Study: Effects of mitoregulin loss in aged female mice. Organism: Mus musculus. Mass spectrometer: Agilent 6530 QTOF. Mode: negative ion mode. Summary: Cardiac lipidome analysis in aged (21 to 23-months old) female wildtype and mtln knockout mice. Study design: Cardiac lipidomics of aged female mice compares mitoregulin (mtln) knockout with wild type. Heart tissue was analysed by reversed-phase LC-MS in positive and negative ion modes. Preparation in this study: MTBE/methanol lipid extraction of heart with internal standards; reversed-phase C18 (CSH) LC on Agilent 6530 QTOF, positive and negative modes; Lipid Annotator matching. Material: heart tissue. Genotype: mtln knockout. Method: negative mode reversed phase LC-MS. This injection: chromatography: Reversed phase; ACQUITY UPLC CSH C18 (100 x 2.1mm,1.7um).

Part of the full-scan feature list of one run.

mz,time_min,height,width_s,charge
563.3,1.66,9.1e3,18,1
501.1,1.66,9.8e2,12,1
481.4,1.69,2.0e3,18,1
498.4,1.69,1.1e3,17,-
629.0,1.72,5.6e2,12,-
303.2,1.77,1.1e3,12,-
271.2,1.78,6.0e2,21,-
612.3,1.79,2.4e3,18,1
525.3,1.79,6.2e2,17,-
325.2,1.82,1.4e3,18,1
524.3,1.85,1.8e3,15,-
316.7,1.91,8.8e2,64,-
588.3,1.95,1.3e3,18,-
564.3,1.98,5.2e3,18,1
552.3,1.99,1.1e3,14,1
468.3,2.10,5.6e2,16,-
279.2,2.12,1.0e3,14,-
339.2,2.16,7.3e2,18,-
648.3,2.33,5.8e2,12,-
621.3,2.34,6.8e2,16,1
585.3,2.35,6.5e3,14,1
540.3,2.38,3.7e4,12,1
347.2,2.43,1.1e4,12,1
301.2,2.43,1.4e3,11,1
452.3,2.44,1.2e3,11,-
144.1,2.49,1.2e3,26,-
255.2,2.53,1.3e3,14,-
444.3,2.53,1.0e3,14,-
485.3,2.57,7.4e3,15,1
573.4,2.57,6.2e3,13,1
566.3,2.60,2.4e3,14,1
299.3,2.60,7.0e2,17,-
470.3,2.73,1.1e3,14,1
188.1,2.74,5.7e2,26,-
281.3,2.75,1.7e3,13,1
473.3,2.81,4.3e3,13,1
390.3,2.88,5.9e2,11,-
554.3,2.94,6.7e2,14,-
461.3,3.08,6.7e2,11,1
126.9,3.33,4.5e3,41,-
301.2,3.37,1.3e3,11,1
344.3,3.40,1.0e3,13,1
489.3,3.43,8.6e2,11,-
568.4,3.50,7.0e4,11,1
1091.7,3.50,9.6e2,9,1
277.2,3.53,6.9e2,15,-
480.3,3.59,3.4e3,10,1
283.3,3.59,5.8e2,10,-
370.3,3.63,1.7e3,7,1
227.2,3.66,3.6e3,8,1
863.5,3.68,9.1e2,5,1
681.3,3.69,8.5e3,6,1
698.3,3.69,1.3e3,7,1
671.3,3.69,1.3e3,6,1
763.2,3.70,7.4e2,9,-
341.3,3.73,1.7e3,6,1
377.3,3.73,8.5e2,29,-
655.4,3.77,7.3e2,6,1
327.2,3.78,2.1e4,7,1
475.3,3.78,5.2e3,8,1
667.3,3.78,1.2e3,7,1
375.2,3.85,4.8e3,6,1
253.2,3.85,5.7e2,7,-
465.3,3.87,1.3e3,9,-
375.3,3.89,2.9e3,6,1
365.2,3.89,7.0e2,6,-
464.3,3.90,1.1e3,6,-
667.5,3.90,9.4e2,6,-
303.2,3.92,1.2e4,6,1
582.4,3.95,7.5e2,8,-
711.4,3.96,7.2e2,12,-
723.4,4.01,6.1e2,9,-
279.2,4.03,1.1e4,6,1
329.2,4.03,3.0e3,5,1
709.3,4.09,1.6e3,4,1
359.2,4.13,1.4e3,6,1
643.3,4.16,2.8e3,5,1
242.2,4.17,1.0e3,6,-
419.2,4.19,2.6e4,6,1
1091.5,4.20,5.6e2,3,-
372.3,4.23,2.6e3,6,1
669.3,4.24,2.0e3,5,1
449.2,4.34,9.0e2,6,1
481.2,4.36,5.9e2,8,-
419.2,4.37,1.1e4,6,1
739.4,4.39,2.3e3,4,1
465.3,4.40,1.6e4,8,1
384.3,4.40,1.1e3,7,-
477.3,4.40,6.8e2,9,-
657.5,4.40,6.4e2,8,-
505.3,4.41,5.6e2,3,-
255.2,4.42,3.3e4,7,1
377.3,4.42,4.0e3,6,1
325.2,4.42,1.2e3,7,-
511.5,4.42,1.2e3,7,1
540.3,4.42,1.2e3,4,-
113.0,4.42,1.0e3,16,-
447.3,4.42,9.6e2,5,-
339.2,4.42,7.9e2,7,-
126.9,4.43,1.7e4,17,-
